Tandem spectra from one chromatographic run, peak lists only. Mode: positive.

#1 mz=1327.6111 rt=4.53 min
Peak: 145.050 / 16
Peak: 163.061 / 18
Peak: 295.103 / 17
Peak: 415.322 / 94
Peak: 416.324 / 28
Peak: 417.337 / 100
Peak: 418.343 / 20
Peak: 575.359 / 23
Peak: 579.390 / 28
Peak: 707.401 / 18

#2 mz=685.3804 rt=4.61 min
Peak: 163.042 / 12
Peak: 164.047 / 4
Peak: 622.026 / 5
Peak: 683.290 / 4
Peak: 685.383 / 100

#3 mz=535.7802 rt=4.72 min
Peak: 145.050 / 4
Peak: 161.135 / 4
Peak: 430.367 / 9
Peak: 457.203 / 4
Peak: 457.707 / 5
Peak: 458.208 / 4
Peak: 526.774 / 6
Peak: 527.275 / 12
Peak: 527.772 / 4
Peak: 535.780 / 100

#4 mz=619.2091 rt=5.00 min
Peak: 289.943 / 9
Peak: 331.956 / 10
Peak: 393.972 / 22
Peak: 413.977 / 14
Peak: 415.972 / 16
Peak: 455.988 / 16
Peak: 475.994 / 23
Peak: 477.988 / 33
Peak: 540.006 / 100
Peak: 558.017 / 41

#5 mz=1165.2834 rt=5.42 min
Peak: 86.097 / 41
Peak: 116.073 / 34
Peak: 136.077 / 10
Peak: 143.116 / 15
Peak: 199.180 / 100
Peak: 200.184 / 12
Peak: 227.176 / 44
Peak: 229.156 / 12
Peak: 272.160 / 8
Peak: 284.198 / 20

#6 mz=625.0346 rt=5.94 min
Peak: 393.971 / 3
Peak: 413.975 / 2
Peak: 415.974 / 2
Peak: 455.988 / 2
Peak: 475.993 / 2
Peak: 477.989 / 4
Peak: 540.006 / 11
Peak: 558.017 / 4
Peak: 622.029 / 100
Peak: 623.032 / 17

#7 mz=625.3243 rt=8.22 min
Peak: 393.971 / 3
Peak: 413.975 / 3
Peak: 415.973 / 2
Peak: 455.987 / 3
Peak: 475.993 / 3
Peak: 477.990 / 4
Peak: 540.007 / 13
Peak: 558.016 / 5
Peak: 622.029 / 100
Peak: 623.031 / 27

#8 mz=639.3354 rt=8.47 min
Peak: 639.337 / 100

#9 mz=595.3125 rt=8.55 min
Peak: 595.314 / 100

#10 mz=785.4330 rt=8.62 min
Peak: 184.074 / 79
Peak: 185.078 / 10
Peak: 783.566 / 5
Peak: 785.432 / 100

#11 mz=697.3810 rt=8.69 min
Peak: 597.489 / 4
Peak: 697.378 / 100

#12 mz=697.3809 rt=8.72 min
Peak: 597.487 / 7
Peak: 697.380 / 100

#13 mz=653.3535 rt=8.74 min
Peak: 653.354 / 100

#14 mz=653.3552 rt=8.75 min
Peak: 653.353 / 100
Peak: 653.849 / 3

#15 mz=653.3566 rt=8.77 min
Peak: 653.354 / 100

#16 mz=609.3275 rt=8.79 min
Peak: 609.329 / 100

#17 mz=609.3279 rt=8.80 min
Peak: 609.328 / 100

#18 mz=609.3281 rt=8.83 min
Peak: 609.329 / 100

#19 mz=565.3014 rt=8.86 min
Peak: 281.296 / 7
Peak: 282.281 / 33
Peak: 309.326 / 5
Peak: 310.311 / 25
Peak: 311.312 / 6
Peak: 327.334 / 5
Peak: 565.301 / 100

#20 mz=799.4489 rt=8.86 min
Peak: 799.451 / 100

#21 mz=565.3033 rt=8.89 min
Peak: 281.298 / 5
Peak: 282.280 / 23
Peak: 283.284 / 4
Peak: 299.305 / 3
Peak: 309.325 / 5
Peak: 310.312 / 14
Peak: 311.312 / 4
Peak: 327.336 / 6
Peak: 565.303 / 100

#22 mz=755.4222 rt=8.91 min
Peak: 184.075 / 18
Peak: 755.422 / 100

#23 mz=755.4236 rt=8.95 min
Peak: 184.075 / 16
Peak: 755.424 / 100

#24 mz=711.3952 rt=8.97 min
Peak: 304.265 / 3
Peak: 573.488 / 10
Peak: 574.493 / 5
Peak: 711.396 / 100

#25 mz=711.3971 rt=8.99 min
Peak: 573.488 / 10
Peak: 574.490 / 4
Peak: 711.396 / 100

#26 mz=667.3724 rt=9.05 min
Peak: 665.373 / 3
Peak: 667.370 / 100

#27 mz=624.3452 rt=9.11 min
Peak: 393.972 / 2
Peak: 413.977 / 2
Peak: 455.987 / 2
Peak: 475.994 / 3
Peak: 477.989 / 4
Peak: 540.006 / 11
Peak: 541.007 / 1
Peak: 558.017 / 4
Peak: 622.029 / 100
Peak: 624.346 / 2

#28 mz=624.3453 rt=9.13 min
Peak: 393.973 / 3
Peak: 413.978 / 2
Peak: 415.973 / 2
Peak: 455.986 / 2
Peak: 475.993 / 2
Peak: 477.990 / 4
Peak: 540.005 / 12
Peak: 558.017 / 3
Peak: 622.029 / 100
Peak: 624.347 / 2

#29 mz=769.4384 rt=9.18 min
Peak: 766.430 / 4
Peak: 769.438 / 100

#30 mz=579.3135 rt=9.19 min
Peak: 579.319 / 100

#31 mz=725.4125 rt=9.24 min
Peak: 596.492 / 5
Peak: 725.411 / 100

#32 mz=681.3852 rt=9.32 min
Peak: 553.388 / 7
Peak: 679.397 / 5
Peak: 681.385 / 100

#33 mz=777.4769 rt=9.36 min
Peak: 184.075 / 98
Peak: 203.053 / 9
Peak: 347.096 / 16
Peak: 777.474 / 100

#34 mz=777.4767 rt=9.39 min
Peak: 184.074 / 100
Peak: 185.077 / 6
Peak: 347.091 / 8
Peak: 774.507 / 6
Peak: 775.506 / 7
Peak: 777.473 / 66

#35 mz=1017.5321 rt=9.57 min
Peak: 681.346 / 4
Peak: 959.570 / 100
Peak: 960.576 / 61
Peak: 961.579 / 17
Peak: 962.590 / 3

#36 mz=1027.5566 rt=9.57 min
Peak: 681.341 / 4
Peak: 959.571 / 100
Peak: 960.572 / 68
Peak: 961.575 / 19
Peak: 1025.723 / 7

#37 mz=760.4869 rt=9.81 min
Peak: 184.074 / 26
Peak: 426.240 / 9
Peak: 439.221 / 9
Peak: 457.231 / 15
Peak: 458.235 / 6
Peak: 573.492 / 8
Peak: 757.517 / 9
Peak: 758.012 / 17
Peak: 758.499 / 6
Peak: 760.483 / 100

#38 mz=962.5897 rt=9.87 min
Peak: 681.343 / 7
Peak: 682.348 / 2
Peak: 683.364 / 8
Peak: 684.365 / 2
Peak: 736.538 / 1
Peak: 760.492 / 2
Peak: 799.530 / 1
Peak: 962.588 / 100

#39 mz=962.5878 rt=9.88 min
Peak: 681.345 / 8
Peak: 682.347 / 2
Peak: 683.359 / 9
Peak: 684.364 / 2
Peak: 799.526 / 2
Peak: 962.589 / 100

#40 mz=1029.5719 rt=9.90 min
Peak: 681.342 / 4
Peak: 736.531 / 12
Peak: 737.532 / 7
Peak: 961.585 / 100
Peak: 962.588 / 65
Peak: 963.591 / 12

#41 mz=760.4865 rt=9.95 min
Peak: 120.968 / 7
Peak: 184.074 / 100
Peak: 185.077 / 6
Peak: 185.989 / 7
Peak: 439.221 / 11
Peak: 457.234 / 8
Peak: 599.494 / 7
Peak: 717.453 / 7
Peak: 758.562 / 7
Peak: 760.486 / 84

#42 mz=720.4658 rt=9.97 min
Peak: 263.241 / 7
Peak: 575.505 / 20
Peak: 576.507 / 100
Peak: 577.512 / 24
Peak: 578.508 / 4
Peak: 599.504 / 19
Peak: 600.509 / 6
Peak: 621.485 / 24
Peak: 622.491 / 9
Peak: 720.462 / 4

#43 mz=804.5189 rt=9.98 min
Peak: 736.534 / 100
Peak: 737.535 / 43
Peak: 738.535 / 13
Peak: 747.494 / 6
Peak: 763.426 / 8

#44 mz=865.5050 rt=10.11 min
Peak: 335.258 / 2
Peak: 519.293 / 11
Peak: 520.297 / 2
Peak: 559.279 / 4
Peak: 797.517 / 100
Peak: 798.521 / 56
Peak: 799.522 / 15
Peak: 800.524 / 2
Peak: 819.503 / 4
Peak: 820.504 / 3

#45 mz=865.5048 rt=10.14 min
Peak: 335.258 / 2
Peak: 519.294 / 12
Peak: 520.294 / 2
Peak: 559.289 / 2
Peak: 797.517 / 100
Peak: 798.522 / 61
Peak: 799.525 / 14
Peak: 800.533 / 2
Peak: 819.501 / 3
Peak: 820.489 / 2

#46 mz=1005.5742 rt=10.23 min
Peak: 335.263 / 3
Peak: 937.584 / 100
Peak: 938.592 / 70
Peak: 939.598 / 17

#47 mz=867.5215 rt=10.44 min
Peak: 519.294 / 7
Peak: 520.291 / 2
Peak: 521.308 / 4
Peak: 559.289 / 2
Peak: 561.305 / 1
Peak: 799.531 / 100
Peak: 800.535 / 62
Peak: 801.539 / 14
Peak: 802.539 / 3
Peak: 821.514 / 5

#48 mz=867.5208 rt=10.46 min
Peak: 519.291 / 7
Peak: 520.296 / 3
Peak: 521.301 / 5
Peak: 559.289 / 2
Peak: 561.305 / 3
Peak: 799.534 / 100
Peak: 800.460 / 4
Peak: 800.535 / 62
Peak: 801.542 / 16
Peak: 802.540 / 4

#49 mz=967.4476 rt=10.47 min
Peak: 519.301 / 4
Peak: 767.470 / 5
Peak: 799.535 / 100
Peak: 799.623 / 4
Peak: 800.533 / 39
Peak: 801.535 / 15

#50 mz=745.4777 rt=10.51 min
Peak: 148.998 / 100
Peak: 465.240 / 13
Peak: 597.487 / 23
Peak: 601.518 / 10
Peak: 619.471 / 58
Peak: 620.471 / 33
Peak: 621.482 / 11
Peak: 742.445 / 26
Peak: 743.449 / 12
Peak: 745.474 / 69

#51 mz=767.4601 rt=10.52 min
Peak: 170.980 / 8
Peak: 323.196 / 8
Peak: 325.213 / 13
Peak: 465.236 / 7
Peak: 467.253 / 8
Peak: 487.221 / 14
Peak: 489.234 / 6
Peak: 628.540 / 6
Peak: 765.525 / 6
Peak: 767.459 / 100

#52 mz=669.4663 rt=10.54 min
Peak: 158.964 / 7
Peak: 184.890 / 5
Peak: 208.898 / 5
Peak: 282.274 / 5
Peak: 573.493 / 11
Peak: 669.465 / 100

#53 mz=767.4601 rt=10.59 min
Peak: 170.980 / 6
Peak: 323.198 / 9
Peak: 325.212 / 15
Peak: 326.213 / 4
Peak: 465.241 / 8
Peak: 466.247 / 4
Peak: 467.257 / 7
Peak: 487.214 / 6
Peak: 489.232 / 11
Peak: 767.461 / 100

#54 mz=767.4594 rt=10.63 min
Peak: 170.979 / 3
Peak: 323.197 / 7
Peak: 325.213 / 6
Peak: 465.237 / 7
Peak: 466.241 / 3
Peak: 467.248 / 3
Peak: 468.259 / 2
Peak: 487.213 / 6
Peak: 489.237 / 7
Peak: 767.460 / 100

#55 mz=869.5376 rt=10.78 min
Peak: 521.312 / 10
Peak: 522.309 / 4
Peak: 561.302 / 2
Peak: 562.309 / 2
Peak: 801.452 / 2
Peak: 801.549 / 100
Peak: 802.551 / 47
Peak: 803.552 / 12
Peak: 804.557 / 3
Peak: 823.529 / 2

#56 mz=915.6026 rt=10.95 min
Peak: 148.998 / 5
Peak: 226.952 / 5
Peak: 619.477 / 5
Peak: 659.362 / 9
Peak: 660.362 / 4
Peak: 745.477 / 16
Peak: 746.486 / 9
Peak: 747.508 / 3
Peak: 767.459 / 4
Peak: 915.604 / 100

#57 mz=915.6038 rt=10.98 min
Peak: 216.929 / 4
Peak: 226.957 / 4
Peak: 597.483 / 4
Peak: 619.468 / 5
Peak: 620.466 / 5
Peak: 659.371 / 8
Peak: 745.478 / 19
Peak: 746.492 / 10
Peak: 747.489 / 5
Peak: 915.601 / 100

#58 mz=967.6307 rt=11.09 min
Peak: 216.922 / 5
Peak: 226.955 / 5
Peak: 683.356 / 5
Peak: 767.466 / 5
Peak: 768.461 / 6
Peak: 777.539 / 5
Peak: 967.633 / 100

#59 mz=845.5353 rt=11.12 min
Peak: 216.923 / 4
Peak: 497.312 / 6
Peak: 521.313 / 6
Peak: 777.550 / 100
Peak: 778.551 / 55
Peak: 779.557 / 16
Peak: 799.531 / 6

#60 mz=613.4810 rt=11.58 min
Peak: 158.965 / 5
Peak: 195.972 / 5
Peak: 216.924 / 7
Peak: 335.252 / 5
Peak: 368.945 / 8
Peak: 613.481 / 100

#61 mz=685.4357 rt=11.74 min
Peak: 685.435 / 100

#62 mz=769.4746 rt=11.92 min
Peak: 158.967 / 5
Peak: 216.925 / 5
Peak: 226.956 / 15
Peak: 317.883 / 5
Peak: 325.208 / 14
Peak: 467.247 / 6
Peak: 489.241 / 15
Peak: 490.248 / 6
Peak: 767.459 / 42
Peak: 769.475 / 100

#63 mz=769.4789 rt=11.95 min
Peak: 158.966 / 4
Peak: 170.979 / 8
Peak: 226.952 / 14
Peak: 325.213 / 15
Peak: 467.255 / 14
Peak: 489.239 / 19
Peak: 490.247 / 5
Peak: 767.452 / 23
Peak: 769.476 / 100

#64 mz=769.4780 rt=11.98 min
Peak: 170.980 / 8
Peak: 226.950 / 9
Peak: 325.215 / 10
Peak: 326.214 / 5
Peak: 467.250 / 9
Peak: 489.237 / 11
Peak: 490.242 / 6
Peak: 559.518 / 5
Peak: 767.463 / 20
Peak: 769.475 / 100

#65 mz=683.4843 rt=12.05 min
Peak: 90.977 / 4
Peak: 158.964 / 5
Peak: 615.496 / 100
Peak: 616.500 / 51
Peak: 617.503 / 8
Peak: 618.498 / 3

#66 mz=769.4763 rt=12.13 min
Peak: 90.977 / 3
Peak: 170.980 / 6
Peak: 226.953 / 6
Peak: 325.211 / 20
Peak: 326.217 / 3
Peak: 467.253 / 12
Peak: 489.235 / 18
Peak: 490.232 / 4
Peak: 767.455 / 8
Peak: 769.476 / 100

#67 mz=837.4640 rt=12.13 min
Peak: 226.953 / 10
Peak: 325.215 / 5
Peak: 362.927 / 4
Peak: 489.248 / 6
Peak: 767.457 / 13
Peak: 769.474 / 100
Peak: 770.479 / 53
Peak: 771.490 / 12
Peak: 834.647 / 5

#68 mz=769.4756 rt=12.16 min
Peak: 170.978 / 6
Peak: 226.952 / 4
Peak: 325.212 / 10
Peak: 433.205 / 2
Peak: 467.258 / 9
Peak: 468.260 / 2
Peak: 489.240 / 15
Peak: 490.237 / 4
Peak: 767.456 / 7
Peak: 769.477 / 100

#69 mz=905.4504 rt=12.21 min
Peak: 226.950 / 13
Peak: 489.239 / 5
Peak: 767.471 / 5
Peak: 769.476 / 100
Peak: 770.478 / 51
Peak: 771.478 / 14

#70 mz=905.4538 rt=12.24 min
Peak: 226.950 / 14
Peak: 325.212 / 8
Peak: 767.464 / 5
Peak: 769.475 / 100
Peak: 770.479 / 50
Peak: 771.487 / 9
Peak: 773.509 / 6

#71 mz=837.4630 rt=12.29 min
Peak: 158.964 / 3
Peak: 226.952 / 8
Peak: 325.211 / 9
Peak: 467.248 / 5
Peak: 489.238 / 7
Peak: 767.442 / 2
Peak: 769.474 / 100
Peak: 770.382 / 3
Peak: 770.481 / 52
Peak: 771.488 / 10

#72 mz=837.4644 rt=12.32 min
Peak: 158.964 / 3
Peak: 226.952 / 6
Peak: 325.212 / 6
Peak: 467.257 / 5
Peak: 489.238 / 6
Peak: 767.455 / 3
Peak: 769.477 / 100
Peak: 770.479 / 48
Peak: 771.483 / 12
Peak: 772.486 / 3

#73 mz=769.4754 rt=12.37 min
Peak: 170.981 / 5
Peak: 226.953 / 3
Peak: 325.213 / 15
Peak: 326.218 / 5
Peak: 467.253 / 10
Peak: 468.259 / 3
Peak: 489.236 / 17
Peak: 490.241 / 6
Peak: 767.466 / 2
Peak: 769.475 / 100

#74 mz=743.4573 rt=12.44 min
Peak: 148.999 / 87
Peak: 167.009 / 6
Peak: 467.257 / 17
Peak: 599.502 / 39
Peak: 600.510 / 13
Peak: 621.484 / 100
Peak: 622.485 / 25
Peak: 639.496 / 11
Peak: 741.448 / 6
Peak: 743.455 / 16

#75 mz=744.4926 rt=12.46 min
Peak: 148.998 / 100
Peak: 467.253 / 15
Peak: 485.263 / 6
Peak: 599.503 / 35
Peak: 600.506 / 14
Peak: 621.487 / 71
Peak: 622.489 / 31
Peak: 623.497 / 5
Peak: 639.495 / 5
Peak: 744.491 / 14

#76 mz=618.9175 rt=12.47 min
Peak: 295.897 / 14
Peak: 393.974 / 16
Peak: 413.979 / 16
Peak: 455.986 / 16
Peak: 475.997 / 36
Peak: 477.990 / 35
Peak: 540.008 / 100
Peak: 558.018 / 14
Peak: 615.583 / 40
Peak: 616.579 / 33

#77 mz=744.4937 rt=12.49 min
Peak: 123.120 / 5
Peak: 148.997 / 100
Peak: 167.009 / 8
Peak: 263.237 / 5
Peak: 467.253 / 16
Peak: 599.503 / 38
Peak: 600.508 / 15
Peak: 621.487 / 89
Peak: 622.487 / 27
Peak: 744.494 / 22

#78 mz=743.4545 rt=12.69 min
Peak: 123.118 / 5
Peak: 148.998 / 100
Peak: 467.252 / 20
Peak: 468.261 / 5
Peak: 485.263 / 5
Peak: 599.503 / 45
Peak: 600.516 / 8
Peak: 621.486 / 98
Peak: 622.489 / 30
Peak: 743.461 / 15

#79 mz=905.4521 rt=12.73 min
Peak: 170.981 / 4
Peak: 226.951 / 5
Peak: 467.258 / 5
Peak: 769.477 / 100
Peak: 770.477 / 51
Peak: 771.482 / 16

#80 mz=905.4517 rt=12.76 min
Peak: 226.949 / 6
Peak: 325.208 / 4
Peak: 489.228 / 5
Peak: 769.473 / 100
Peak: 770.477 / 61
Peak: 771.477 / 12

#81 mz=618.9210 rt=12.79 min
Peak: 386.967 / 16
Peak: 393.972 / 20
Peak: 413.976 / 12
Peak: 415.975 / 16
Peak: 455.978 / 13
Peak: 477.990 / 44
Peak: 540.006 / 100
Peak: 558.016 / 28
Peak: 615.582 / 35
Peak: 616.588 / 15

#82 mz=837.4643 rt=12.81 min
Peak: 158.967 / 3
Peak: 226.952 / 5
Peak: 325.211 / 9
Peak: 467.251 / 5
Peak: 489.234 / 10
Peak: 490.250 / 3
Peak: 769.371 / 2
Peak: 769.478 / 100
Peak: 770.480 / 63
Peak: 771.481 / 11

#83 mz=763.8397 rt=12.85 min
Peak: 158.965 / 10
Peak: 226.953 / 18
Peak: 325.214 / 32
Peak: 467.254 / 13
Peak: 489.241 / 19
Peak: 748.829 / 10
Peak: 763.843 / 100

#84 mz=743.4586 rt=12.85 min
Peak: 148.998 / 99
Peak: 226.953 / 10
Peak: 263.238 / 6
Peak: 467.254 / 19
Peak: 599.505 / 42
Peak: 600.509 / 16
Peak: 621.489 / 100
Peak: 622.493 / 19
Peak: 639.497 / 8
Peak: 743.458 / 34

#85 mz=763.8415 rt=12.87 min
Peak: 158.962 / 17
Peak: 170.979 / 23
Peak: 226.954 / 25
Peak: 317.880 / 15
Peak: 325.213 / 38
Peak: 467.256 / 27
Peak: 489.235 / 41
Peak: 763.840 / 100

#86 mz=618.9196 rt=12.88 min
Peak: 393.974 / 17
Peak: 413.970 / 15
Peak: 475.991 / 28
Peak: 477.989 / 31
Peak: 540.009 / 100
Peak: 541.018 / 18
Peak: 558.016 / 23
Peak: 615.579 / 50
Peak: 616.578 / 24

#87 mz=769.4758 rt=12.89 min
Peak: 170.980 / 5
Peak: 226.956 / 2
Peak: 325.213 / 15
Peak: 326.218 / 4
Peak: 433.214 / 2
Peak: 467.257 / 11
Peak: 468.256 / 3
Peak: 489.236 / 16
Peak: 490.239 / 6
Peak: 769.477 / 100

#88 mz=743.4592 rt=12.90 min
Peak: 148.998 / 100
Peak: 301.215 / 7
Peak: 465.237 / 6
Peak: 467.252 / 26
Peak: 485.267 / 8
Peak: 599.503 / 38
Peak: 600.510 / 15
Peak: 621.484 / 100
Peak: 622.491 / 16
Peak: 743.459 / 36

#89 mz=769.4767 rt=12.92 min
Peak: 170.980 / 4
Peak: 226.952 / 3
Peak: 325.211 / 18
Peak: 326.216 / 4
Peak: 467.256 / 11
Peak: 468.255 / 3
Peak: 489.239 / 13
Peak: 490.240 / 4
Peak: 767.463 / 2
Peak: 769.476 / 100

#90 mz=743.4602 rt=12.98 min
Peak: 148.998 / 97
Peak: 465.235 / 7
Peak: 467.252 / 17
Peak: 487.218 / 8
Peak: 599.505 / 35
Peak: 600.509 / 12
Peak: 621.486 / 100
Peak: 622.493 / 33
Peak: 741.464 / 8
Peak: 743.461 / 43

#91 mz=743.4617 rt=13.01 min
Peak: 148.999 / 100
Peak: 467.254 / 26
Peak: 487.223 / 6
Peak: 599.503 / 39
Peak: 600.503 / 16
Peak: 621.487 / 87
Peak: 622.490 / 30
Peak: 639.500 / 7
Peak: 740.434 / 6
Peak: 743.462 / 38

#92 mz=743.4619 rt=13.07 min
Peak: 148.998 / 100
Peak: 465.239 / 8
Peak: 467.254 / 24
Peak: 599.504 / 56
Peak: 600.508 / 10
Peak: 621.486 / 93
Peak: 622.490 / 25
Peak: 740.425 / 12
Peak: 741.445 / 12
Peak: 743.459 / 48

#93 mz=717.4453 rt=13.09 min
Peak: 148.998 / 25
Peak: 437.206 / 11
Peak: 461.207 / 27
Peak: 595.468 / 24
Peak: 597.487 / 14
Peak: 599.502 / 10
Peak: 619.466 / 17
Peak: 621.489 / 12
Peak: 715.435 / 10
Peak: 717.446 / 100

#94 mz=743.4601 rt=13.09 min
Peak: 148.998 / 100
Peak: 461.203 / 9
Peak: 467.254 / 20
Peak: 599.505 / 43
Peak: 600.514 / 15
Peak: 621.487 / 97
Peak: 622.491 / 21
Peak: 740.436 / 11
Peak: 741.442 / 21
Peak: 743.462 / 47

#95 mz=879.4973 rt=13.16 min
Peak: 200.952 / 16
Peak: 226.950 / 9
Peak: 286.992 / 95
Peak: 305.001 / 10
Peak: 336.928 / 18
Peak: 404.915 / 9
Peak: 472.904 / 14
Peak: 623.255 / 5
Peak: 743.462 / 5
Peak: 879.495 / 100

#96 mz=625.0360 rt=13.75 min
Peak: 393.971 / 2
Peak: 413.978 / 2
Peak: 415.972 / 1
Peak: 455.987 / 2
Peak: 475.994 / 2
Peak: 477.989 / 4
Peak: 540.006 / 11
Peak: 558.016 / 4
Peak: 622.029 / 100
Peak: 623.032 / 18

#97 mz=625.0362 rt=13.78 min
Peak: 393.972 / 2
Peak: 413.978 / 2
Peak: 455.988 / 2
Peak: 475.995 / 3
Peak: 477.990 / 4
Peak: 540.007 / 12
Peak: 541.009 / 2
Peak: 558.018 / 4
Peak: 622.029 / 100
Peak: 623.032 / 18

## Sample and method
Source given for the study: food metagenome
Instrument: maXis
Study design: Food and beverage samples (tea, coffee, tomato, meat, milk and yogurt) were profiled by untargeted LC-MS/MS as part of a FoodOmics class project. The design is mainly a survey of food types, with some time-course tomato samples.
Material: tomato
Method: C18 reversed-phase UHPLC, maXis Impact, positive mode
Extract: ethanol
Study: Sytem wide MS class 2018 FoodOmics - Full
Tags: GFOP, MS course project, food, beverage, tomato, tea
MassIVE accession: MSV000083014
